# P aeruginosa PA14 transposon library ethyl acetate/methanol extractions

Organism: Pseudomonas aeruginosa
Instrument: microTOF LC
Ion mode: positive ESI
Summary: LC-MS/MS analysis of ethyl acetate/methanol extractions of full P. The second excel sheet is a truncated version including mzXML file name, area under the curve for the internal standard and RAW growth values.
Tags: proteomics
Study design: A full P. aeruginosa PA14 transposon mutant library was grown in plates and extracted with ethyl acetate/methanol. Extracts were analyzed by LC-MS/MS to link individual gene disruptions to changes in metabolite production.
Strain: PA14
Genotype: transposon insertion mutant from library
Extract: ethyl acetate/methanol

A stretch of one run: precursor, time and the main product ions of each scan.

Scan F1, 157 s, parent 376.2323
above 30% of base peak:
120.0833,229.1550
5-30%:
70.0594,84.0814,86.0979,110.0710,121.0863,150.0547,150.1093,159.0956,167.0802,174.0539,175.1253,181.0966,183.1488,184.1378,188.0738,190.0744,209.1422,216.0753,217.1589,230.1616,240.1139,242.1528,247.0675,252.1428,258.1497,293.0407,300.1826,301.1707,309.1492
below 5%:
226.1018,227.1189,231.1907,262.8408,266.1996

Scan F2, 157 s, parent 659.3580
above 30% of base peak:
169.1010,227.1079,344.1828
5-30%:
118.0892,120.0812,141.0998,180.0602,199.1065,200.1161,205.0330,209.1237,211.1472,217.1317,228.1077,229.1284,245.1203,247.1239,248.1243,286.9082,298.1523,303.1096,316.1710,324.0903,326.2166,339.1558,345.1822,368.2068,384.1412,384.2287,413.2207,421.1722,452.9076,464.7310,491.2494,619.7791
below 5%:
454.3194

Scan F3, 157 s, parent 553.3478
above 30% of base peak:
229.1579,326.2106
5-30%:
115.0476,126.0527,183.1342,194.1293,195.1072,201.1287,202.1318,215.1393,230.1578,231.0986,233.1233,247.0731,303.0763,327.2148,348.1476,359.2115,360.1858,389.1336,439.1990,446.2422
below 5%:
169.1379,172.0913,199.1974,211.1472,212.1395,216.1034,259.1851,285.9913,288.9958,306.2359,314.1885,343.1941,344.2017,544.2253

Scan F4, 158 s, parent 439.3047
above 30% of base peak:
183.1510,211.1460
5-30%:
70.0677,86.0986,98.0612,116.0730,184.1517,212.1478,229.1562,324.2238,326.2107
below 5%:
126.0564,230.1587,255.1727,325.2299

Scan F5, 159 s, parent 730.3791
above 30% of base peak:
217.1353,244.1663
5-30%:
70.0681,129.1069,147.1133,218.1395,226.1565,245.1681,340.1343,391.2321,459.2064,487.2022,488.2899,489.2905
below 5%:
71.0695,130.0857,167.0789,209.1273,227.1429,229.1480,243.0783,257.0972,312.1456,341.1330,342.1756,360.1904,490.2965

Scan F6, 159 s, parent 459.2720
above 30% of base peak:
263.1411,360.1923
5-30%:
70.0648,166.0887,169.1348,197.1301,264.1411,361.1920,364.2173
below 5%:
71.0668,72.0832,98.0638,110.0709,137.0749,153.1702,170.1403,174.1312,186.0621,192.1096,195.1110,196.1198,197.2230,233.1231,253.0949,255.1474,265.1604,286.1311,291.1341,294.1763,313.1565,342.2144,348.1473,362.2071,404.1458,406.1473,431.7016

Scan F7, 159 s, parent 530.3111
above 30% of base peak:
229.1560
5-30%:
120.0815,127.0880,155.0813,156.0876,183.1509,217.1342,230.1576,245.1306,286.1753,302.1509,383.2313,384.2403
below 5%:
70.0662,129.0978,169.1378,173.0898,198.1075,216.1407,218.1402,240.1750,256.1491,268.1643,269.1460,270.1383,271.1411,284.1429,287.1841,303.1452,337.2203,365.2222,393.2164,399.2105,443.2502,457.7901,484.2928

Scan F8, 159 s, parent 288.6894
above 30% of base peak:
110.0736,178.1355,223.1580
5-30%:
111.0760,116.0734,120.0483,159.0713,179.1342,183.1496,222.1606,224.1596,234.1266,251.1475
below 5%:
70.0662,81.0698,86.0882,95.0634,98.0604,117.0731,126.0956,134.0767,135.0749,143.1251,152.0678,155.0931,167.0718,192.1008,193.1310,194.1114,207.1282,221.1614,235.1322,252.1426,258.1290,261.1382,281.0861

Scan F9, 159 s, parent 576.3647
above 30% of base peak:
183.1492,211.1442,223.1552,251.1509,326.2099
5-30%:
110.0737,116.0753,117.0938,118.1168,120.0434,121.0441,178.1323,200.0739,200.1429,206.1227,212.1453,213.1526,224.1610,229.1529,231.1166,252.1581,277.1492,285.9695,324.2321,348.1949,360.1949,373.1766,382.2069,461.2843,479.2844
below 5%:
95.0667,112.0726,241.0810,243.1256,261.1692,310.1296

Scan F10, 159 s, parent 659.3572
above 30% of base peak:
169.0993,227.1038,344.1816
5-30%:
120.0841,141.1050,199.1112,217.1320,229.1248,245.1261,247.1162,298.1545,299.1563,316.1663,317.1765,345.1876,491.2493
below 5%:
170.1027,181.0965,183.1442,228.1038,230.1192,295.8404,321.1477,326.1972,342.1438,346.1751,376.1747,392.1779,393.1948,401.1912,413.2241,492.2538,542.2799,543.2495,588.3104,635.3466

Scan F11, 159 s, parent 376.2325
above 30% of base peak:
120.0826,229.1560
5-30%:
70.0615,103.0581,116.0753,122.0912,129.1123,131.0532,139.1348,140.0686,147.0791,177.0960,181.0364,192.1096,202.1407,206.1020,211.1471,213.1203,217.1393,218.0471,218.1318,224.1602,239.0580,240.1334,241.1222,258.1393,263.1452,264.1132,273.9823,301.1872,311.1070,343.1819,354.1588,365.9960
below 5%:
181.1274,233.8502

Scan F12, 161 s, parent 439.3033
above 30% of base peak:
183.1506,211.1450
5-30%:
70.0689,86.0990,98.0629,116.0735,184.1533,212.1488,229.1549,324.2323,326.2126
below 5%:
120.0853,126.0584,185.1518,226.1577,230.1582,255.1699,275.1291,327.2064

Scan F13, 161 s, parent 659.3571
above 30% of base peak:
169.0976,344.1832
5-30%:
120.0845,141.1031,199.1087,217.1377,227.1044,229.1205,245.1274,247.1298,298.1562,316.1674,326.1755,345.1867,491.2446
below 5%:
70.0665,200.1080,228.1108,317.1707,346.1857,374.1712,413.2190,542.2642,588.3007

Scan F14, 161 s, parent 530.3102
above 30% of base peak:
155.0826,229.1554
5-30%:
120.0829,127.0882,156.0870,183.1477,217.1324,230.1626,245.1286,269.1506,286.1765,302.1465,371.2092,376.2243,383.2302,384.2345,393.2181,530.3069
below 5%:
70.0681,129.0978,169.0467,178.0813,181.1308,183.0810,188.0732,211.1433,246.1364,274.1539,285.1401,287.1816,303.1573,327.7032,337.2332,349.1591,365.2130,399.2021

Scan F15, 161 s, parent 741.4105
above 30% of base peak:
230.1160,337.2262,484.2920,512.2847
5-30%:
70.0691,120.0829,127.0865,155.0818,183.1519,188.1460,211.1491,213.0873,217.1352,231.1166,240.1709,245.1296,252.1356,268.1693,284.1431,285.1926,302.1479,338.2186,343.1964,365.2238,366.2278,371.2050,399.2031,440.2516,485.2900,497.2627,513.2891,577.3087,594.3220
below 5%:
358.2193,581.3483,609.3348

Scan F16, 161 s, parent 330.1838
above 30% of base peak:
70.0694,84.0450,120.0820,152.0878,169.0994,217.1360,270.1634,298.1581
5-30%:
85.0366,86.0978,102.0576,103.0516,119.0930,123.0921,138.0917,139.0822,141.1085,154.0788,155.1249,161.1036,165.1004,167.0910,170.1030,183.1115,195.1251,199.1216,211.1008,227.1064,228.1285,229.1115,257.9959,271.1581,288.1795,299.1526,310.1297,316.1619

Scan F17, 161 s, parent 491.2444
above 30% of base peak:
104.0536,120.0841,201.1061,217.1345,229.1030,245.1301,263.1449,376.1700
5-30%:
70.0684,116.0707,126.0502,152.0836,164.0946,173.1115,181.1014,182.1101,183.1437,184.0765,196.1045,198.1192,215.1298,218.1365,219.1495,230.0989,235.1420,246.1257,278.0913,311.2757,320.2574,328.1621,329.1703,360.1867,361.1898,362.2135,377.1519,462.3566

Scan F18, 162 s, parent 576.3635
above 30% of base peak:
110.0736,183.1494,211.1467,223.1557,251.1535,326.2123
5-30%:
116.0715,157.0999,178.1360,184.1803,199.1073,206.1295,212.1547,217.1330,224.1587,229.1539,245.1175,247.1243,252.1522,263.1404,270.2288,275.1548,285.1126,314.1891,325.2386,327.2093,344.1914,348.1999,370.2397,393.3401,440.2727,461.2873,510.1877
below 5%:
213.1524,219.1403,355.2477

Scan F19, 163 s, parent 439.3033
above 30% of base peak:
183.1492,211.1449,229.1552,326.2107
5-30%:
70.0681,86.0983,98.0626,116.0737,120.0837,129.1062,184.1569,212.1462,217.1348,226.1563,230.1595,256.1667,324.2299,327.2141,346.1879,373.2261
below 5%:
71.0695,110.0710,115.0886,181.1309,185.1645,213.1525,230.9193,245.1373,255.1170,276.9764,279.1332,300.1648,320.1619,353.1845,374.2365,392.1907

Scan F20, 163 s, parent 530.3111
above 30% of base peak:
229.1569
5-30%:
70.0684,120.0861,127.0875,155.0806,183.1503,217.1330,230.1569,284.1411,286.1765,302.1491,383.2303
below 5%:
156.0870,218.1360,231.1623,245.1314,252.1343,274.1468,287.1753,303.1546,337.2367,371.2108,384.2390,399.2062,530.3040

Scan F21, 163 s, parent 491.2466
above 30% of base peak:
104.0554,120.0838,201.1068,217.1347,245.1245,328.1682,376.1709,377.1652
5-30%:
70.0684,99.0602,102.0577,107.0626,116.0719,126.0475,136.0735,181.0989,183.1093,203.1046,211.1149,212.0837,218.1386,229.0995,230.0967,233.1232,239.0680,246.1295,251.1417,257.1176,258.9490,263.1396,283.1418,330.1680,349.1830,358.1556,360.1948,378.1555

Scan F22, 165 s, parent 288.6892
above 30% of base peak:
110.0741,178.1359,223.1574,251.1512
5-30%:
70.0682,83.0618,86.0988,93.0452,95.0623,111.0778,116.0741,166.0573,179.1345,181.1138,206.1306,224.1555,256.1565
below 5%:
71.0642,99.0919,112.0862,122.0804,123.1004,138.0693,141.1004,144.0493,149.1114,161.1075,165.1005,175.0921,183.1483,184.1679,193.1433,207.1495,215.0925,239.1469,259.1851

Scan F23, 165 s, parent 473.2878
above 30% of base peak:
217.1361,229.1568
5-30%:
70.0649,71.0749,98.0604,110.0777,116.0754,120.0854,154.0789,156.1189,172.1102,174.0556,183.1438,189.0126,195.0896,204.1031,212.1394,213.1203,215.1346,218.1368,226.1158,230.1600,243.1059,245.1506,247.1276,254.1812,263.1483,270.1661,272.2024,287.7834,327.1613,331.1811,338.2290,377.2390,386.1802,428.1996

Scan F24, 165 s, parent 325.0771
above 30% of base peak:
146.0298,172.0427,190.0343
5-30%:
81.0641,97.0218,100.0268,103.0581,110.0743,120.0471,127.0494,147.0311,159.0579,166.0354,169.0716,173.0480,174.0556,175.0974,178.0336,179.0353,180.0517,181.0661,183.1697,192.0479,198.1014,212.0280,216.0471,217.1353,221.1738,228.1093,229.1599,237.0912,259.1646,261.1385,270.9944,278.1977

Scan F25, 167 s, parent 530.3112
above 30% of base peak:
229.1564
5-30%:
120.0851,127.0890,155.0833,217.1358,230.1592,245.1310,284.1411,286.1775,302.1528,383.2293
below 5%:
70.0675,156.0846,183.1478,252.1374,270.1362,287.1778,376.2260,384.2342,393.2136

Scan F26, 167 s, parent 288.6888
above 30% of base peak:
110.0741,178.1353,223.1563
5-30%:
83.0618,86.0979,93.0455,111.0763,116.0731,117.0732,121.0420,137.0750,181.1124,191.1304,206.1263,224.1606,233.1463,251.1495
below 5%:
70.0650,71.0720,84.0639,95.0632,107.0627,122.0772,123.0651,125.0742,126.0885,136.0843,140.1422,141.1040,155.0961,179.1280,188.0674,192.1451,194.1172,229.1792,252.1523

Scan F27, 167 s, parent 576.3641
above 30% of base peak:
110.0720,183.1508,211.1444,223.1566,251.1529,326.2055
5-30%:
84.0814,116.0754,154.9425,166.0601,178.1348,179.1425,184.1522,212.1458,224.1678,229.1579,252.1595,327.2144,428.7538,433.2927,461.2927,465.1021
below 5%:
98.0226,155.0774,185.1629,200.0710,231.1131,233.1330,253.1591,372.6723,387.1704,418.8209,439.2912,441.7588,462.3047,526.7767

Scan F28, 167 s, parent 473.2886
above 30% of base peak:
217.1328,229.1552
5-30%:
70.0674,202.1228,218.1603,230.1568,238.1328,245.1346,263.1453,264.1548,284.2047,342.2029,347.6602,350.1843,352.1791,377.2266,422.2455
below 5%:
101.9483,112.0930,115.0886,120.0791,121.0863,148.0874,161.1037,183.1438,208.0743,211.1522,219.1499,227.1189,252.9532,280.1681,369.2594,376.2179,405.2618,413.1398,416.2030

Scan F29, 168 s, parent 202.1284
above 30% of base peak:
159.0703
5-30%:
120.0435,130.0652,147.0637,158.0635,160.0771,188.1023
below 5%:
172.0768,174.0304,175.0696

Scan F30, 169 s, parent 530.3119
above 30% of base peak:
155.0831,229.1572
5-30%:
127.0890,230.1604,274.1547,284.1419
below 5%:
70.0675,120.0829,156.0859,183.1511,217.1388,286.1778,302.1536,383.2283

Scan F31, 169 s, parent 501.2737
above 30% of base peak:
183.1498,230.1153,233.1310
5-30%:
120.0792,127.0864,133.0595,136.0753,155.0840,184.0787,204.1390,213.0871,217.1369,229.0980,231.1191,234.1346,240.1706,245.1335,252.1360,261.1255,268.1606,301.1910,302.1791,337.2243,338.2307,365.2209,366.2249,408.1956
below 5%:
211.1446,253.1356,257.1344,262.1281,319.1430,390.1839,399.2115,415.2013,477.2495

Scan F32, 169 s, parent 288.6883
above 30% of base peak:
110.0740,178.1346,223.1581
5-30%:
70.0684,86.0979,94.0441,95.0605,107.0626,111.0763,116.0720,120.0853,124.0711,150.1015,155.0853,166.0876,172.0880,179.1270,181.1051,183.1524,184.1717,189.0925,189.9865,199.1024,203.1116,206.1387,221.1643,224.1583,234.1267,251.1541,252.1528
below 5%:
176.1219,226.1592,241.1718,271.1832

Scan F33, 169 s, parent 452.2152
above 30% of base peak:
120.0468,178.0883
5-30%:
156.0950,179.0907,188.0727,206.0807,215.1377,229.1522
below 5%:
91.0538,94.0627,112.0390,116.0959,121.0511,132.0530,142.0865,148.0578,160.0750,185.0811,187.0934,189.0739,202.1136,211.1750,213.1618,234.1169,242.1329,259.1416,277.1623,283.1418,296.1147,299.0946,310.2421,311.1071,331.2784,388.1743,407.2015,416.1737

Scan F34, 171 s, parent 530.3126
above 30% of base peak:
155.0831,229.1569
5-30%:
70.0686,127.0889,230.1592,284.1402
below 5%:
120.0827,183.1507,217.1334,274.1559,302.1517,376.2225

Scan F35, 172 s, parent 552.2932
above 30% of base peak:
183.1492,229.1495,439.1947
5-30%:
70.0683,71.0695,101.0684,136.0693,155.0772,167.1542,178.1504,179.0863,184.1456,195.0716,207.0921,211.1445,230.1643,233.1134,235.0931,268.2311,273.0862,289.1255,292.1682,296.1308,314.1273,324.1329,332.1489,339.6604,342.1454,344.1508,376.2283,403.1725,408.6818,438.2280,440.2062,444.6837,506.2729

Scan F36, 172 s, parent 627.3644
above 30% of base peak:
155.0815,229.1594,286.1825,383.2285
5-30%:
120.0858,127.0900,205.1241,215.1952,217.1324,230.1581,239.0974,245.1313,252.1393,255.1575,262.1280,263.1300,268.1736,270.1554,302.1507,308.1460,319.1860,323.1841,324.2277,328.2226,337.2263,354.2032,372.2291,377.0901,384.2321,400.2215,484.7139,485.2936,512.2811,530.3075,532.2176,624.2532

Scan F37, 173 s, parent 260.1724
above 30% of base peak:
102.0962,159.0678,175.0644,176.0711,186.0900,188.0759
5-30%:
98.0919,118.0683,119.0816,130.0773,131.0751,142.0671,146.0605,147.0713,162.0566,170.0675,183.0747,184.0765,198.1012,233.1523,242.1534

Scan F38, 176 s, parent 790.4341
above 30% of base peak:
229.1592,234.1364,286.1786,383.2337,408.1905
5-30%:
70.0630,127.0852,183.1437,197.1246,205.1333,217.1385,230.1532,231.0812,231.1711,233.1284,245.1252,261.1257,262.1384,264.1236,269.1611,270.1496,302.1447,303.1477,337.2303,345.1924,384.2329,397.1497,432.1389,453.2058,530.2957,531.2883,536.2988,560.2518,563.2733,751.3365,790.4273

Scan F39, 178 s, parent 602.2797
above 30% of base peak:
70.0682,116.0751,217.1372,245.1290,257.0966
5-30%:
123.1143,140.0683,156.0707,167.0831,179.0946,183.1434,215.1349,223.1875,229.1551,233.1227,236.0515,243.0826,246.1330,258.0979,260.1705,263.1475,265.1496,269.1188,326.2043,331.1849,340.1275,355.2110,360.1969,361.2108,374.2111,395.9478,409.0807,419.1982,422.1790,430.2321,459.2094

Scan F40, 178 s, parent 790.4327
above 30% of base peak:
229.1546,383.2285
5-30%:
136.0765,155.0845,217.1331,233.1274,245.1289,261.1230,286.1749,384.2309,408.1905,530.2935,531.2890,562.2708
below 5%:
120.0781,127.0872,173.0811,230.1156,234.1292,235.1221,268.1681,270.1550,302.1588,303.1532,337.2322,342.1800,365.2203,379.0353,385.2393,390.1864,399.2014,409.1925,507.3401,627.3611,628.3569,693.7447
